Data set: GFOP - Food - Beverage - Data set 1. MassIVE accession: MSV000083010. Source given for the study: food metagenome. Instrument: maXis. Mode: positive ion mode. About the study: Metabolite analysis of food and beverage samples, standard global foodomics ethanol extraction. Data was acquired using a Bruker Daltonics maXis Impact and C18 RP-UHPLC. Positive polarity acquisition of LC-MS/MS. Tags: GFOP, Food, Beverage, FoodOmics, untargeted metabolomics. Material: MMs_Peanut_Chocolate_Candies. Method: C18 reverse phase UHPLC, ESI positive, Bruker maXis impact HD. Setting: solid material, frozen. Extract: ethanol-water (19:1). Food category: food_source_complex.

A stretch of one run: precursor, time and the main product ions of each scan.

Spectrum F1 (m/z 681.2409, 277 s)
       M/Z  rel. int.
   207.065        100
   275.092         13
   175.038         12
   163.040         11
   199.074         11
   229.086         11
   217.085          9
   195.063          9
    97.030          8
   167.034          7
   208.069          7
   127.040          7
   147.048          6
   303.087          5
   387.143          5
   511.140          5
   377.102          5
   247.092          4
   321.092          4
   145.047          4
   339.108          4
   365.106          4
   230.090          4
   678.160          4
   645.195          4
   243.066          4
   512.144          4
   401.145          4

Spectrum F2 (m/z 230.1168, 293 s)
       M/Z  rel. int.
   182.097        100
   210.092         90
   230.116         15
   211.095         13
   154.066         12
   183.099         10
   167.073          8
    91.054          8
   115.056          6
   128.060          4
   165.069          4
   209.086          4
   104.050          3
   153.071          3
   192.084          3
   180.082          3
   112.055          3
   156.080          3
   157.090          2
   129.070          2
   132.047          2
   112.076          2
   212.098          2

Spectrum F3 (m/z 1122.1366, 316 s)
       M/Z  rel. int.
   136.077        100
   197.130        100
   730.952         97
   310.214         94
   441.307         91
   213.160         79
   169.133         79
   731.455         79
   231.170         79
  1094.676         65
   292.128         63
   421.171         61
  1008.548         58
   120.081         58
   185.165         53
   744.412         50
   615.872         50
   231.087         48
   743.745         47
   258.108         46
   731.954         41
  1008.883         40
   211.143         38
   672.419         38
   793.102         37
   868.494         37
   831.135         36
    86.097         35

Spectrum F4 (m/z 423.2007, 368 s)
       M/Z  rel. int.
   423.201        100
   365.105         14
   203.053          9
   247.123          8

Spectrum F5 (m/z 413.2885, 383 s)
       M/Z  rel. int.
   413.288        100
   119.086         19
   304.130          4
   107.088          2
   135.078          2
   353.201          2
   120.087          2
   411.279          2
   133.066          1

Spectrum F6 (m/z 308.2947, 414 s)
       M/Z  rel. int.
   193.123        100
   308.295         53
   194.123         13
   123.044         11
   179.108          6
    81.034          4
    93.069          3
   123.082          3
   105.070          3
   133.102          2
   147.081          2
    95.088          2

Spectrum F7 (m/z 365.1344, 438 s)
       M/Z  rel. int.
   203.053        100
   185.044         19
   204.055          8
   347.255          5

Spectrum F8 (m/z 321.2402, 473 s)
       M/Z  rel. int.
   321.241        100

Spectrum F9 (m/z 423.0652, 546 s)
       M/Z  rel. int.
   365.108        100
   203.053         54
   185.042         21
   366.111         11
   421.237          5
   165.106          5

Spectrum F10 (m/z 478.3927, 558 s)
       M/Z  rel. int.
   214.143        100
   365.106         34
   215.147         17
   144.064         16
   185.045          8
   203.051          8
   102.056          6
   218.984          4

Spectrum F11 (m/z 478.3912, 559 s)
       M/Z  rel. int.
   214.144        100
   365.106         48
   215.148         14
   144.066         13
   172.131          8
   145.067          7
   203.050          7
   274.959          6
   185.041          6

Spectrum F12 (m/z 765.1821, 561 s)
       M/Z  rel. int.
   365.106        100
   423.065         12
   366.110         11
   425.065          5
   367.113          5
   424.071          2
   585.414          2

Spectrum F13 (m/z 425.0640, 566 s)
       M/Z  rel. int.
   365.106        100
   203.053         47
   185.042         20
   366.107          9
   423.311          5

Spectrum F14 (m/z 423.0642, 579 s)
       M/Z  rel. int.
   365.106        100
   203.053         48
   185.042         11
   366.110          8
   421.229          5

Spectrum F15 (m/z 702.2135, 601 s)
       M/Z  rel. int.
   365.106        100
   355.071         79
   223.065         36
   299.063         35
   359.028         34
   356.071         28
   285.012         24
   429.092         23
   371.102         20
   357.068         15
   372.105         13
   300.064         13
   225.044         11
   281.052         11
   360.030         10
   341.017          9
   203.052          9
   373.084          8
   297.085          8
   366.110          8
   224.063          8
   185.041          7
   149.047          6
   361.024          6
   301.059          5
   446.118          5
   167.052          5
   267.000          5

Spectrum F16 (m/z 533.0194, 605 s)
       M/Z  rel. int.
   365.106        100
   203.054         23
   366.112         13
   185.042         10
   195.086          6
   204.057          5
   282.279          2

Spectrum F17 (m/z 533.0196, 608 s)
       M/Z  rel. int.
   365.106        100
   203.053         25
   366.110         16
   185.041          9
   367.111          4
   195.089          3
   282.275          3

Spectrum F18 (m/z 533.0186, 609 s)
       M/Z  rel. int.
   365.105        100
   203.051         25
   366.110         16
   185.040         12
   195.090          3
   531.389          3
   367.111          3

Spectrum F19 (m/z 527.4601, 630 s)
       M/Z  rel. int.
   160.076        100
   365.109         32
   161.077         11
   366.106          7
   190.905          7
   510.425          5
   177.098          5

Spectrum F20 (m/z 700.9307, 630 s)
       M/Z  rel. int.
   365.106        100
   366.109         15
   203.053         11
   367.114          5
   601.524          4
   603.536          4
   185.040          3
   600.515          3

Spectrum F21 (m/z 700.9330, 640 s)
       M/Z  rel. int.
   365.105        100
   366.110         15
   203.050         11
   185.042          9
   603.539          6
   601.514          3
   599.493          3
   365.047          2

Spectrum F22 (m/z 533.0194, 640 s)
       M/Z  rel. int.
   365.106        100
   203.051         19
   185.043         16
   366.112         12
   367.107          3
   204.058          2
   408.791          2
   282.278          2
   531.386          2
   221.060          2
   195.088          1

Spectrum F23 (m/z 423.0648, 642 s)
       M/Z  rel. int.
   365.106        100
   203.053         62
   185.043         25
   366.106         12
   421.229          6
   367.108          6
   186.047          4
   204.059          4
   138.131          4
    80.949          4

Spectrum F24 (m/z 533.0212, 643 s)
       M/Z  rel. int.
   365.107        100
   203.053         26
   366.110         16
   185.040         10
   531.388          3
   381.803          3
   204.054          3
   367.111          3
   336.806          2

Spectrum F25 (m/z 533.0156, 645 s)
       M/Z  rel. int.
   365.106        100
   203.052         21
   366.110         13
   185.042         12
   367.112          3
   381.802          2
   336.804          2
   318.797          1

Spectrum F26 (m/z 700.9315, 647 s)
       M/Z  rel. int.
   365.107        100
   366.109         18
   698.485         18
   203.053         12
   698.982         10
   185.042          8
   367.108          3
   599.508          3

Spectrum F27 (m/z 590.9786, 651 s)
       M/Z  rel. int.
   365.105        100
   366.109         17
   203.053         15
   185.041         15
   589.392          4
   589.429          4
   589.358          3

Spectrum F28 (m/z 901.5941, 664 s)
       M/Z  rel. int.
   901.598        100
   365.105         27
   601.517          7
   591.377          5
   649.414          5
   475.291          5
   899.137          5
   417.247          4
   897.752          4
   366.112          3
   823.529          3
   602.527          3
   157.120          3
   171.106          3
   765.504          3
   326.065          3
   707.441          3

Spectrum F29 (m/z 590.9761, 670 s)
       M/Z  rel. int.
   365.106        100
   203.052         24
   366.111         14
   185.041          9
   367.112          6
   589.421          5
   204.056          4
   533.442          4
   587.557          4
   588.537          3

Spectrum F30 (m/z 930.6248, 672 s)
       M/Z  rel. int.
   930.619        100
   365.107         58
   366.107         10
    99.081          5
   533.334          5
    87.045          5
   928.141          4
   649.411          4
   591.372          4
   707.473          4
   475.291          4
   200.123          3
   765.490          3
   824.534          3
   203.053          3
   928.801          3
   423.069          2
   881.589          2
   592.375          2

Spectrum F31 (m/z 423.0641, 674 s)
       M/Z  rel. int.
   365.105        100
   203.053         67
   185.042         22
   366.110         14
   421.239          6
   367.110          4
   204.056          4
   146.984          3

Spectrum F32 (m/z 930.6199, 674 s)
       M/Z  rel. int.
   930.621        100
   365.106         51
   366.109          4
   591.374          4
   707.465          4
   200.123          4
   533.324          4
   765.498          4
   928.641          4
   649.417          3
   475.285          3
   417.248          3
   650.428          3
   927.795          2
   823.542          2
   869.735          2
   258.171          2
   423.062          2

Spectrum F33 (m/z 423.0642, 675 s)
       M/Z  rel. int.
   365.107        100
   203.052         58
   185.043         19
   366.109         11
   421.228          6
   204.057          3
   367.113          3
   221.057          3
   321.142          2
   146.980          2

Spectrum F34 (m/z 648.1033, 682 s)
       M/Z  rel. int.
   365.106        100
   648.100         60
   203.052         19
   366.112         16
   185.044          8

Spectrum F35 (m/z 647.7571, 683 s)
       M/Z  rel. int.
   365.106        100
   647.754         74
   203.053         18
   632.422         13
   185.043         13
   645.539         12
   366.109         11
   632.099         10
   535.432          6

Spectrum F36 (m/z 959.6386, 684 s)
       M/Z  rel. int.
   959.640        100
   365.105         19
   649.411          4
   533.334          3
   957.164          3
   823.546          3
   882.594          3
   157.121          3
   939.619          3
   200.121          3
   707.467          3
   475.289          2
   957.656          2
   366.110          2
   591.368          2
   765.495          2

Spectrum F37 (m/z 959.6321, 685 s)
       M/Z  rel. int.
   959.640        100
   365.106         24
   533.326          7
   649.420          6
   707.450          5
   957.161          4
   475.287          4
   957.656          4
    87.044          3
   591.376          3
   823.543          3
   359.209          3
   157.122          3
   939.623          3
   881.591          3
   203.054          2
   417.243          2
   708.472          2

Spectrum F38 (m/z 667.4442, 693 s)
       M/Z  rel. int.
   667.446        100
   365.106         67
   591.372          9
   366.112          7

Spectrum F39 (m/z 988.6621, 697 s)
       M/Z  rel. int.
   988.664        100
   365.105         26
   986.693          7
   986.177          6
   366.110          5
   533.329          5
   649.414          5
   765.493          5
    87.044          4
   417.241          4
   823.549          4
   707.441          3
   157.125          3
   708.459          3

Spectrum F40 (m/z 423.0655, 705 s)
       M/Z  rel. int.
   365.106        100
   203.052         56
   185.042         21
   366.106         14
   221.056         13
   421.232          7
   321.154          6
   203.013          4

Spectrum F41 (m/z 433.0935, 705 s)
       M/Z  rel. int.
   365.106        100
   203.054         41
   185.042         24
   366.108         18
   204.057          7
   135.002          4
   367.109          4
   431.262          3

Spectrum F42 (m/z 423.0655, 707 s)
       M/Z  rel. int.
   365.104        100
   203.052         56
   366.108         15
   421.233         14
   185.042         11
   321.145         10
   204.056          8
   365.058          4
   146.982          4
   221.055          4

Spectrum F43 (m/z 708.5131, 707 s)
       M/Z  rel. int.
   365.106        100
   663.457         84
   607.394         81
   551.331         69
   495.266         60
   608.396         33
   664.462         32
   552.334         32
   496.273         23
   366.109         11
   439.199         10
   185.043         10
   665.463          8
   203.050          8
   553.335          7
   686.454          7
   706.132          6
   705.463          6
   577.451          5
   440.206          5
   686.119          5
   705.529          5
   497.279          4
   705.796          4
   708.504          4

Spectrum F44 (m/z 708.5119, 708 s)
       M/Z  rel. int.
   365.106        100
   607.393         51
   551.330         49
   663.456         42
   495.266         30
   608.393         29
   552.333         19
   664.450         14
   366.111         12
   496.270         11
   705.462          7
   609.401          6
   686.113          6
   665.459          6
   706.128          5
   439.203          5
   686.444          5
   203.051          5
   185.042          4
   705.800          4
   686.788          4
   553.325          3
   383.143          3

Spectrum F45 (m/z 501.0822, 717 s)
       M/Z  rel. int.
   365.107        100
   203.054         33
   366.108         13
   185.040         13
    90.977          5
   367.109          5

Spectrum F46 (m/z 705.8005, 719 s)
       M/Z  rel. int.
   365.106        100
   705.802         81
   641.513         32
   642.514         13
   366.114         11
   203.054          7
   185.048          7
   607.394          6
   475.286          5
   551.332          4
   703.554          4
   226.953          4
   552.330          4
   690.798          4

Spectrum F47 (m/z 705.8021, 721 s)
       M/Z  rel. int.
   705.799        100
   365.107         75
   641.512         19
   366.107         15
   475.291          9
   690.469          9
   642.513          7
   649.427          7
   203.055          6
   452.289          6
   703.556          6
   551.324          6
   664.463          6
   510.319          5
   185.044          5
   423.267          5
   691.128          5

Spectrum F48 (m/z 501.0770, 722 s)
       M/Z  rel. int.
   365.107        100
   203.053         29
   366.110         10
   185.041          8

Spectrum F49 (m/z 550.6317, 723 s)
       M/Z  rel. int.
   550.629        100
   365.105          8

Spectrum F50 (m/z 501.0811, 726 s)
       M/Z  rel. int.
   365.105        100
   203.053         36
   366.115         13
   185.042          8
   499.353          6

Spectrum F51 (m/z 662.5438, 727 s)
       M/Z  rel. int.
   662.543        100
   365.106         53
   439.379         45
   461.363         22
   440.385         18
   321.247         16
   462.370         13
   495.259         10
   377.254         10
